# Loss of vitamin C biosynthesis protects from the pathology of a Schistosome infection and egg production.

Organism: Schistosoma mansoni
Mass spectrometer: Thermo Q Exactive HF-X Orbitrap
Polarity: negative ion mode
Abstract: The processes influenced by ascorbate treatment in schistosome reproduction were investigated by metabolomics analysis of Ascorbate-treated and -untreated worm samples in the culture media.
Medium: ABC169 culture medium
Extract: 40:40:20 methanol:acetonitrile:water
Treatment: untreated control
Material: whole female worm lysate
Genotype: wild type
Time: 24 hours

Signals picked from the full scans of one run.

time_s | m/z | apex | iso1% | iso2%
546 | 314.905 | 4.4e5 | - | -
546 | 232.902 | 3.3e5 | - | -
546 | 459.031 | 3.0e5 | - | -
546 | 98.974 | 3.0e5 | - | -
546 | 139.007 | 2.3e5 | - | -
546 | 198.918 | 2.1e5 | - | -
546 | 308.058 | 1.6e5 | - | -
546 | 449.153 | 1.5e5 | - | -
546 | 202.072 | 1.5e5 | - | -
546 | 138.980 | 1.4e5 | - | -
546 | 334.975 | 1.3e5 | - | -
546 | 175.946 | 1.2e5 | - | -
546 | 132.946 | 1.2e5 | - | -
546 | 394.846 | 1.2e5 | - | -
546 | 80.963 | 1.1e5 | - | -
546 | 196.951 | 1.1e5 | - | -
546 | 140.035 | 1.0e5 | - | -
546 | 173.009 | 9.7e4 | - | -
546 | 197.013 | 9.7e4 | - | -
548 | 174.947 | 2.0e6 | - | -
548 | 254.913 | 1.4e6 | - | -
548 | 326.989 | 1.1e6 | 8 | -
548 | 216.928 | 8.0e5 | - | -
548 | 236.903 | 6.4e5 | - | -
548 | 334.880 | 5.4e5 | - | -
548 | 292.923 | 4.6e5 | - | -
548 | 289.115 | 3.3e5 | - | -
548 | 386.956 | 3.0e5 | - | -
548 | 408.012 | 2.2e5 | - | -
548 | 336.888 | 1.9e5 | - | -
548 | 158.925 | 1.9e5 | - | -
548 | 414.846 | 1.9e5 | - | -
548 | 426.037 | 1.7e5 | - | -
548 | 330.880 | 1.4e5 | - | -
548 | 350.935 | 1.4e5 | - | -
548 | 412.882 | 1.4e5 | - | -
548 | 348.971 | 1.4e5 | - | -
548 | 296.870 | 1.3e5 | - | -
548 | 399.046 | 1.2e5 | - | -
548 | 89.009 | 1.0e5 | - | -
